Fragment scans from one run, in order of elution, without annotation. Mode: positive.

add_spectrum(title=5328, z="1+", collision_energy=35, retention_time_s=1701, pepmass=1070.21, peak_mz=[533.99,557.37,790.30,904.14,986.16,1034.40], RelativeIntensity=[30,20,30,33,100,49])

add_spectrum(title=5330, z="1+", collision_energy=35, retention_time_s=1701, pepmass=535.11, peak_mz=[359.13], RelativeIntensity=[100])

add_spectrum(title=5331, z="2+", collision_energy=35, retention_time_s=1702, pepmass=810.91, peak_mz=[308.23,666.12,679.89,680.50,722.65,727.60,736.44,737.15,788.14,792.81,793.66,801.84,994.47,1065.51,1164.52,1165.58,1221.51,1222.53], RelativeIntensity=[4,20,40,31,15,7,100,51,26,4,9,4,7,12,22,14,9,7])

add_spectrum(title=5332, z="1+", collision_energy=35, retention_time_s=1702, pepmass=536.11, peak_mz=[359.13,360.11], RelativeIntensity=[38,100])

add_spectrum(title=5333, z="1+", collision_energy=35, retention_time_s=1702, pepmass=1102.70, peak_mz=[485.30,486.29,487.32,504.20,607.37,608.40,647.29,648.37,665.35,666.35,746.47,891.40,892.42,970.65,1043.36,1044.37,1083.59,1084.66], RelativeIntensity=[28,16,5,4,12,5,29,19,100,58,4,4,11,5,10,17,21,31])

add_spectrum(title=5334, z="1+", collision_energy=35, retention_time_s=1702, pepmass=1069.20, peak_mz=[768.39,802.32,820.51,865.69,950.54,969.47,1038.63,1040.85], RelativeIntensity=[63,24,13,35,100,13,32,42])

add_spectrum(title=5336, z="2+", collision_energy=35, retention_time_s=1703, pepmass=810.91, peak_mz=[308.20,666.07,680.03,680.88,722.67,727.53,736.67,788.09,789.01,793.40,801.70,994.40,1065.47,1066.47,1164.55,1165.56,1221.60,1222.57], RelativeIntensity=[4,10,45,4,11,3,100,14,4,8,3,4,6,3,16,7,6,3])

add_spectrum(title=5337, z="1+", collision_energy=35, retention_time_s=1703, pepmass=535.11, peak_mz=[359.13], RelativeIntensity=[100])

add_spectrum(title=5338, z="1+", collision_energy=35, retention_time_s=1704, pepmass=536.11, peak_mz=[359.15,360.15], RelativeIntensity=[34,100])

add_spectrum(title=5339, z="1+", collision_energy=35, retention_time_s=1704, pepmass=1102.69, peak_mz=[339.20,485.37,486.37,504.29,536.25,607.31,608.38,647.32,648.33,665.32,666.36,745.39,892.57,971.38,1043.41,1044.46,1083.61,1084.58], RelativeIntensity=[8,27,22,5,6,11,6,31,23,100,61,6,10,8,9,20,20,36])

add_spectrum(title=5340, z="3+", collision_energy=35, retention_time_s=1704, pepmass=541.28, peak_mz=[491.52,498.14,509.79,525.96,583.23,680.22,736.82], RelativeIntensity=[14,3,7,6,2,5,100])

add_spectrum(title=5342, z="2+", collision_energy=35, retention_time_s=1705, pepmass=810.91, peak_mz=[308.20,666.07,680.10,680.87,722.67,727.76,736.29,737.08,788.16,793.04,801.50,994.51,1065.46,1066.56,1164.51,1165.60,1221.53,1222.56], RelativeIntensity=[5,26,100,10,27,9,93,84,30,10,5,8,13,6,34,20,13,6])

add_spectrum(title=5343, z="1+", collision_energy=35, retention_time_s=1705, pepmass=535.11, peak_mz=[359.18], RelativeIntensity=[100])

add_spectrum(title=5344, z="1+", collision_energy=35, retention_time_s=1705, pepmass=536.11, peak_mz=[359.12,360.13], RelativeIntensity=[37,100])

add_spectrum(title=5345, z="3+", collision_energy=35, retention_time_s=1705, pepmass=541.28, peak_mz=[491.59,498.02,509.84,525.94,680.40,736.87], RelativeIntensity=[12,4,8,6,4,100])

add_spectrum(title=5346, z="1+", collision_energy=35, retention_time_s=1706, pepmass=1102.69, peak_mz=[339.24,485.40,486.33,504.30,607.31,608.32,647.29,648.41,665.28,666.28,891.40,892.38,893.35,971.51,1043.53,1044.55,1083.60,1084.56], RelativeIntensity=[5,23,14,6,10,4,30,16,100,61,6,10,4,7,15,15,18,23])

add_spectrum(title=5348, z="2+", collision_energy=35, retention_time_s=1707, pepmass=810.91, peak_mz=[308.19,665.79,666.53,679.81,680.48,722.59,727.77,736.61,737.44,788.09,788.89,793.14,794.04,1065.52,1164.52,1165.54,1221.56,1222.75], RelativeIntensity=[3,6,5,25,27,13,5,100,8,13,4,8,4,7,16,8,7,4])

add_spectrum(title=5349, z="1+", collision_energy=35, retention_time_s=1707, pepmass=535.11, peak_mz=[359.17], RelativeIntensity=[100])

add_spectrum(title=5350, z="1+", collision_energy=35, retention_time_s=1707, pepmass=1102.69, peak_mz=[339.27,485.41,486.40,504.25,607.31,608.48,632.28,647.33,648.36,665.33,666.41,891.37,892.37,971.54,1043.40,1044.51,1083.62,1084.63], RelativeIntensity=[9,18,16,5,9,4,5,27,12,100,48,8,12,7,13,13,19,22])

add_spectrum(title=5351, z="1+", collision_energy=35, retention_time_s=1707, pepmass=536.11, peak_mz=[359.15,360.15], RelativeIntensity=[33,100])

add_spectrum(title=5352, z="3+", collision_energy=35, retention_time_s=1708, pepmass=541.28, peak_mz=[481.95,491.55,498.05,509.84,525.89,680.25,736.78,737.45], RelativeIntensity=[2,14,4,11,7,5,100,6])

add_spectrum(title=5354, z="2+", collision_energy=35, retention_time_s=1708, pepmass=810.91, peak_mz=[439.18,665.99,680.14,722.65,727.66,736.37,737.03,788.13,793.31,794.13,801.74,994.37,1065.52,1066.56,1164.54,1165.58,1221.58,1222.63], RelativeIntensity=[5,22,100,22,6,99,91,32,14,5,8,9,13,6,29,16,16,6])

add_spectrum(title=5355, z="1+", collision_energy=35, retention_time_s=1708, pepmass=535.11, peak_mz=[359.10], RelativeIntensity=[100])

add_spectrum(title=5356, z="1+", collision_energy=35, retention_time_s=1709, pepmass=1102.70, peak_mz=[339.15,485.31,486.31,504.26,607.25,632.40,647.28,648.26,665.33,666.27,891.44,892.43,971.47,989.53,1043.57,1044.56,1083.56,1084.66], RelativeIntensity=[8,22,16,4,8,5,30,15,100,47,5,8,4,4,12,13,19,32])

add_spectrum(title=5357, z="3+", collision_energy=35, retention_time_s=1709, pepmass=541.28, peak_mz=[482.20,491.45,497.95,509.88,525.82,583.00,680.17,736.30,736.96], RelativeIntensity=[4,16,6,14,6,3,6,46,100])

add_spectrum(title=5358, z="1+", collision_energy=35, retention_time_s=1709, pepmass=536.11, peak_mz=[359.21,360.18], RelativeIntensity=[35,100])

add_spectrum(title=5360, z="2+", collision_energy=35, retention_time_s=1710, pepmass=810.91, peak_mz=[666.08,679.86,680.49,722.49,723.19,727.93,736.59,737.45,788.14,793.20,794.17,801.61,1065.41,1066.57,1164.54,1165.60,1166.67,1221.51], RelativeIntensity=[12,27,19,10,6,6,100,8,19,9,4,4,7,3,14,9,3,6])

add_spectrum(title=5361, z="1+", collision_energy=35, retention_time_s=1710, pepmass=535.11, peak_mz=[359.15], RelativeIntensity=[100])

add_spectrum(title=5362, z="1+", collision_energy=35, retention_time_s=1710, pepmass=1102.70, peak_mz=[339.20,485.30,486.33,487.40,607.44,608.36,647.36,648.47,665.33,666.38,892.43,893.20,971.61,989.57,1043.46,1044.50,1083.71,1084.68], RelativeIntensity=[9,26,23,9,10,7,33,27,100,100,13,7,6,8,14,22,19,48])

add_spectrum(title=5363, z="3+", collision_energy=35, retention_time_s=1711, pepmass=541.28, peak_mz=[482.23,491.56,498.11,509.84,526.01,680.23,736.85], RelativeIntensity=[2,12,6,11,5,3,100])

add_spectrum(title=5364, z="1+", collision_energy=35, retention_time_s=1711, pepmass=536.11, peak_mz=[359.18,360.15], RelativeIntensity=[37,100])

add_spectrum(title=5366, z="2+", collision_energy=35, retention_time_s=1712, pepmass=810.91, peak_mz=[666.10,679.87,680.64,722.65,728.23,736.36,737.05,788.09,789.04,792.87,793.66,801.75,1065.60,1066.60,1164.54,1165.60,1221.59,1222.65], RelativeIntensity=[20,46,35,20,7,100,82,30,7,5,14,9,12,7,30,11,12,9])

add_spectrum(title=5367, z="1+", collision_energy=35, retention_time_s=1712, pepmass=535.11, peak_mz=[359.14], RelativeIntensity=[100])

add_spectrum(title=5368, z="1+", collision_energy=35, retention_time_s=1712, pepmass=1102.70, peak_mz=[339.30,485.34,486.28,487.12,607.32,608.45,647.33,648.44,665.25,666.30,892.43,893.46,971.54,989.54,1043.70,1044.48,1083.82,1084.73], RelativeIntensity=[8,30,18,6,9,8,24,28,100,100,18,6,8,6,9,27,19,50])

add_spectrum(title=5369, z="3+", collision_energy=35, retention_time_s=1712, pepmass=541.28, peak_mz=[491.47,498.35,509.79,525.89,680.22,736.70,737.40], RelativeIntensity=[8,3,8,6,7,100,11])

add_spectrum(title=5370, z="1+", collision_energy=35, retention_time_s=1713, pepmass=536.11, peak_mz=[359.19,360.14], RelativeIntensity=[35,100])

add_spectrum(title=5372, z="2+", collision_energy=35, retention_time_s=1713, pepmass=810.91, peak_mz=[666.07,679.84,680.50,722.36,723.18,736.58,737.41,787.90,788.72,793.29,793.98,994.50,1065.48,1066.51,1164.57,1165.61,1221.51,1222.57], RelativeIntensity=[15,33,23,8,9,100,12,10,12,10,4,4,7,4,17,9,6,4])

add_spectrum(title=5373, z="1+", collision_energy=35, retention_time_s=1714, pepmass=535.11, peak_mz=[359.17], RelativeIntensity=[100])

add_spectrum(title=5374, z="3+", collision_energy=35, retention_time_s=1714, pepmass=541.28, peak_mz=[491.57,509.93,525.92,680.18,736.87], RelativeIntensity=[13,9,6,4,100])

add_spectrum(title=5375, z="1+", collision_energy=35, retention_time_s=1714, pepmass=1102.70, peak_mz=[339.22,485.29,486.21,504.32,607.30,608.27,647.28,648.34,665.29,666.35,891.34,892.44,893.37,971.59,1043.53,1044.43,1083.64,1084.61], RelativeIntensity=[8,27,19,5,11,6,26,22,100,57,7,10,5,6,16,17,15,30])

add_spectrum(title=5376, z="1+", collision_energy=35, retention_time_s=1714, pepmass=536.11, peak_mz=[359.16,360.14], RelativeIntensity=[35,100])

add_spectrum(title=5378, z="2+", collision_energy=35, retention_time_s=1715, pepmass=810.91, peak_mz=[666.07,680.15,722.41,723.19,727.71,736.58,737.44,788.11,788.88,794.11,801.78,994.50,1065.54,1066.66,1164.61,1165.55,1221.54,1222.53], RelativeIntensity=[18,60,8,6,5,100,10,19,6,4,7,4,9,4,18,10,9,5])

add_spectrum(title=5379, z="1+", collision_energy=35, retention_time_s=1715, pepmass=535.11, peak_mz=[359.11], RelativeIntensity=[100])

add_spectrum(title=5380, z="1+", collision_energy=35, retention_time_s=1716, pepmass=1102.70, peak_mz=[339.19,485.32,486.30,607.50,608.40,633.39,647.36,648.38,665.28,666.27,891.63,892.50,893.52,971.46,1044.50,1074.49,1084.13,1084.78], RelativeIntensity=[6,16,20,7,11,6,29,25,100,98,4,12,9,7,27,5,25,37])

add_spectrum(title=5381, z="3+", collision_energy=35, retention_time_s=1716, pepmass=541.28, peak_mz=[491.48,498.07,509.84,525.90,680.18,736.82], RelativeIntensity=[11,4,9,6,4,100])

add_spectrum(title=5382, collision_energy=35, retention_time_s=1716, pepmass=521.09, peak_mz=[345.08], RelativeIntensity=[100])

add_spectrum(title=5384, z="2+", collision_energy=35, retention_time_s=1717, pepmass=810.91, peak_mz=[308.24,666.10,680.08,680.97,722.65,727.68,736.61,737.52,788.14,793.18,794.00,801.59,1065.57,1066.54,1164.56,1165.54,1221.56,1222.63], RelativeIntensity=[3,14,42,6,11,3,100,8,18,7,3,4,6,4,16,8,7,5])

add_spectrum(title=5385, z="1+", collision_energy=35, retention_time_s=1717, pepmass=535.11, peak_mz=[359.12], RelativeIntensity=[100])

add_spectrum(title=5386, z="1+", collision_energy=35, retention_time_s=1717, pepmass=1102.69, peak_mz=[339.25,485.31,486.35,487.31,607.29,632.28,647.25,648.33,665.32,666.35,892.36,893.44,971.57,989.45,1043.49,1044.46,1083.74,1084.63], RelativeIntensity=[8,24,18,7,8,6,28,28,88,100,11,16,10,10,13,28,9,57])

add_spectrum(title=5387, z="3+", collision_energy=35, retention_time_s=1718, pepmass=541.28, peak_mz=[491.56,498.06,509.87,525.89,680.30,736.79,737.46], RelativeIntensity=[14,5,13,5,5,100,7])

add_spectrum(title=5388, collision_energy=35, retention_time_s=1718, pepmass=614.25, peak_mz=[371.38,401.39,415.36,422.17,437.22,439.14,449.29,450.53,451.22,452.31,483.23,538.70,567.08,582.25,590.83,595.46,596.36,597.45], RelativeIntensity=[18,16,24,17,19,34,38,19,19,86,19,15,66,32,22,30,100,46])

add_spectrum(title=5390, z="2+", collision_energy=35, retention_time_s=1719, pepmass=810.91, peak_mz=[666.10,680.12,680.94,722.66,727.69,736.60,737.49,787.86,788.51,793.28,801.46,995.46,1065.52,1066.59,1164.57,1165.55,1221.50,1222.55], RelativeIntensity=[12,44,4,11,5,100,11,11,8,6,3,3,7,3,16,8,6,5])

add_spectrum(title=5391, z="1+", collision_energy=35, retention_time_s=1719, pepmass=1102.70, peak_mz=[339.29,485.34,486.29,487.25,504.29,607.28,608.30,647.32,648.32,665.29,666.36,892.50,971.49,989.50,1043.49,1044.57,1083.60,1084.65], RelativeIntensity=[9,22,13,5,6,11,7,30,22,100,65,14,8,6,13,16,20,33])

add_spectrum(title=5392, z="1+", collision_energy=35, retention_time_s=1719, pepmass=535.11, peak_mz=[359.10], RelativeIntensity=[100])

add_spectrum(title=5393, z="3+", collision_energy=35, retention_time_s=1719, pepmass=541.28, peak_mz=[491.62,498.30,509.91,525.83,583.13,680.12,736.77,737.41], RelativeIntensity=[13,3,12,9,2,3,100,12])

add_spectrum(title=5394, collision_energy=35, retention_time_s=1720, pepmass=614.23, peak_mz=[369.51,398.43,399.49,400.63,401.48,448.41,449.35,451.35,474.17,494.38,510.04,540.84,566.52,579.37,582.33,591.29,595.55,596.62], RelativeIntensity=[31,22,52,60,20,29,21,19,16,16,17,32,62,16,32,17,17,100])

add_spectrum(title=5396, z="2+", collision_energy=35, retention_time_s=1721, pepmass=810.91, peak_mz=[666.08,679.90,680.53,722.51,723.30,727.59,736.32,736.99,787.90,788.63,793.14,994.47,1065.52,1066.58,1164.57,1165.51,1221.57,1222.60], RelativeIntensity=[27,65,54,15,10,7,94,100,21,20,14,9,14,8,33,14,15,10])

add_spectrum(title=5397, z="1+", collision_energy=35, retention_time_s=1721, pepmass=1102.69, peak_mz=[339.23,485.36,486.35,487.17,607.38,608.39,647.34,648.39,665.31,666.32,891.86,892.57,893.51,971.75,988.56,1044.27,1083.77,1084.59], RelativeIntensity=[11,22,26,5,5,12,24,30,90,100,7,10,9,9,5,32,11,39])

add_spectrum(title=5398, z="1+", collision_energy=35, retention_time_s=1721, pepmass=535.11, peak_mz=[359.14], RelativeIntensity=[100])

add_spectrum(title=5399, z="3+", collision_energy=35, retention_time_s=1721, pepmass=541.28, peak_mz=[491.54,509.91,525.85,582.99,680.25,736.89], RelativeIntensity=[12,8,5,2,5,100])

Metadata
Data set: Comparison of leaf metabolites among spinach varieties 2
Accession: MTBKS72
